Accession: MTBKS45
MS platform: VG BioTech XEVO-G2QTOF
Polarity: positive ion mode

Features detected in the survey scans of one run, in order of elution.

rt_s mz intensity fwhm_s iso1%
61 259.084 4.5e2 2 -
61 462.185 4.6e2 2 -
61 696.226 3.3e2 2 60
62 344.079 4.0e2 1 -
62 280.142 3.4e2 2 -
62 116.050 3.4e2 2 -
62 621.242 4.4e2 1 -
62 800.313 3.6e2 1 -
62 541.645 4.5e2 1 -
62 298.151 3.4e2 1 -
62 104.108 5.1e2 1 -
62 348.072 4.7e2 1 -
62 883.250 3.8e2 1 -
62 685.251 3.7e2 2 -
62 541.142 6.0e2 3 -
62 620.251 5.9e2 3 -
62 723.195 4.3e2 2 -
63 219.098 7.6e2 4 -
63 253.073 3.6e2 1 -
63 523.188 3.4e2 0 -
63 255.109 3.7e2 3 -
63 455.112 3.5e2 3 -
63 525.171 6.6e2 3 -
63 739.161 6.1e2 1 26
63 455.119 4.3e2 1 -
63 738.142 4.9e2 1 -
63 182.035 3.9e2 2 -
63 576.101 7.2e2 5 -
63 326.113 5.6e2 2 -
63 533.159 4.8e2 4 42
63 360.155 3.8e2 3 -
63 533.656 3.7e2 2 -
63 883.255 3.4e2 2 -
65 738.160 6.5e2 2 -
65 128.044 4.9e2 3 -
65 712.206 4.6e2 3 -
65 541.644 5.2e2 3 -
65 130.050 4.0e2 2 -
65 275.981 3.6e2 1 -
65 271.083 6.2e2 2 -
65 542.146 6.2e2 2 -
65 414.046 4.9e2 4 -
65 558.090 6.7e2 1 -
65 368.009 3.8e2 1 -
65 397.043 6.9e2 4 -
65 525.164 6.4e2 3 -
65 739.166 5.7e2 0 -
65 306.010 3.7e2 3 -
65 326.119 3.8e2 1 -
65 172.977 3.4e2 3 -
65 324.015 5.2e2 4 -
66 739.154 5.3e2 2 -
66 368.003 4.6e2 2 -
66 366.110 3.7e2 1 -
66 118.074 3.4e2 1 -
66 120.066 3.5e2 1 -
66 451.114 3.6e2 0 31
66 738.158 6.9e2 2 71
66 354.111 4.7e2 1 -
66 289.062 3.5e2 1 -
66 369.012 3.4e2 2 -
67 189.956 3.9e2 1 -
67 525.161 3.4e2 1 -
67 305.999 4.8e2 2 -
67 118.076 3.9e2 1 -
67 306.006 4.7e2 1 -
68 289.095 4.1e2 1 -
68 397.042 6.0e2 3 28
68 229.975 3.4e2 2 -
68 280.056 3.4e2 1 -
68 451.110 3.5e2 1 66
68 231.969 5.4e2 1 -
68 362.094 4.3e2 2 -
68 115.041 4.1e2 0 -
68 172.976 3.5e2 2 -
69 109.029 3.9e2 1 -
69 451.105 4.4e2 1 -
69 531.066 6.4e2 7 -
69 368.003 5.5e2 1 -
69 558.091 5.4e2 3 -
69 248.972 3.8e2 1 -
69 325.116 7.9e2 2 -
69 321.962 5.4e2 3 -
69 362.100 4.0e2 2 -
69 324.018 3.7e2 1 -
69 278.973 4.9e2 1 -
69 325.111 8.1e2 1 -
69 187.942 4.3e2 3 -
69 128.044 3.8e2 2 -
69 397.052 3.5e2 1 -
70 622.254 3.8e2 1 -
70 89.024 3.5e2 3 -
70 458.191 3.9e2 1 -
70 382.088 3.8e2 1 -
70 182.033 3.4e2 1 -
70 196.043 4.7e2 1 -
70 189.956 6.2e2 2 -
70 622.267 4.2e2 1 -
70 231.966 3.6e2 1 -
70 739.169 3.5e2 0 -
70 175.024 5.3e2 4 -
70 131.035 5.0e2 2 -
71 229.976 5.9e2 3 -
71 543.140 4.0e2 1 -
71 276.118 3.7e2 2 -
71 370.082 3.5e2 2 -
71 369.016 3.4e2 1 -
71 397.041 3.7e2 1 -
71 306.002 3.4e2 0 -
71 157.013 5.4e2 2 -
71 172.096 3.4e2 4 -
71 382.081 5.0e2 1 -
71 143.955 3.9e2 1 -
71 276.122 3.5e2 2 -
72 233.949 3.6e2 2 -
72 324.013 3.4e2 1 -
72 97.030 3.7e2 2 -
72 248.970 3.6e2 1 -
72 358.101 4.0e2 1 -
72 275.995 6.0e2 2 -
72 229.975 5.9e2 1 -
72 131.034 4.6e2 2 -
72 128.952 3.5e2 3 -
73 396.042 5.3e2 2 -
73 322.971 4.9e2 2 -
73 189.958 3.4e2 2 -
74 275.990 6.1e2 2 -
74 143.955 4.3e2 1 -
74 119.091 5.3e2 4 -
74 70.066 4.9e2 1 -
74 344.084 4.0e2 2 -
74 219.091 3.7e2 1 -
74 186.959 3.4e2 3 -
75 196.047 7.8e2 3 -
75 118.033 3.5e2 2 -
75 172.097 4.7e2 2 -
75 246.102 3.4e2 1 -
75 365.108 5.8e2 3 -
76 358.101 3.5e2 1 -
76 229.977 4.6e2 2 -
77 186.956 3.6e2 3 -
77 365.108 4.2e2 3 -
77 381.081 7.6e2 3 -
77 117.074 6.0e2 2 -
77 70.067 4.3e2 2 -
78 171.149 3.4e2 2 -
78 229.979 3.3e2 1 -
78 187.941 4.4e2 1 -
78 189.958 3.9e2 2 -
79 396.036 3.6e2 2 -
79 275.994 6.9e2 2 26
79 130.088 4.2e2 2 -
80 97.970 3.7e2 2 -
80 229.975 3.4e2 3 -
80 143.959 4.7e2 3 -
80 365.105 3.7e2 2 -
80 381.076 5.7e2 2 -
81 128.951 4.5e2 3 -
81 396.039 4.0e2 0 -
81 113.964 8.0e2 8 -
82 118.087 5.0e2 1 -
82 118.033 8.5e2 3 13
83 171.150 3.3e2 1 -
84 477.963 3.4e2 1 -
84 344.091 4.6e2 1 -
85 163.941 3.7e2 1 -
85 117.076 3.6e2 1 -
86 113.965 7.6e2 2 -
86 124.040 4.4e2 3 -
86 186.959 8.3e2 1 -
86 381.082 3.5e2 2 -
86 135.947 5.0e2 3 -
87 169.037 3.8e2 1 -
88 163.940 4.0e2 1 -
89 128.951 6.4e2 3 -
89 127.040 5.0e2 1 -
89 171.150 3.3e2 1 -
89 186.958 6.8e2 3 -
90 182.987 3.6e2 2 -
90 411.009 3.8e2 1 -
91 186.957 7.9e2 6 -
91 182.985 4.2e2 1 -
91 158.006 3.3e2 1 -
91 135.947 6.0e2 2 -
93 231.100 3.4e2 3 -
94 158.004 3.4e2 1 -
94 233.113 3.6e2 1 -
94 159.967 3.6e2 3 -
96 130.968 6.8e2 13 -
96 182.987 4.4e2 2 -
96 163.941 3.6e2 2 -
96 128.952 8.5e2 2 -
96 411.012 4.2e2 3 -
96 159.969 4.3e2 2 -
96 198.043 4.1e2 3 -
96 171.151 3.6e2 2 -
96 197.050 4.6e2 2 -
97 186.958 6.3e2 1 -
97 159.971 3.8e2 1 -
97 491.976 4.0e2 1 -
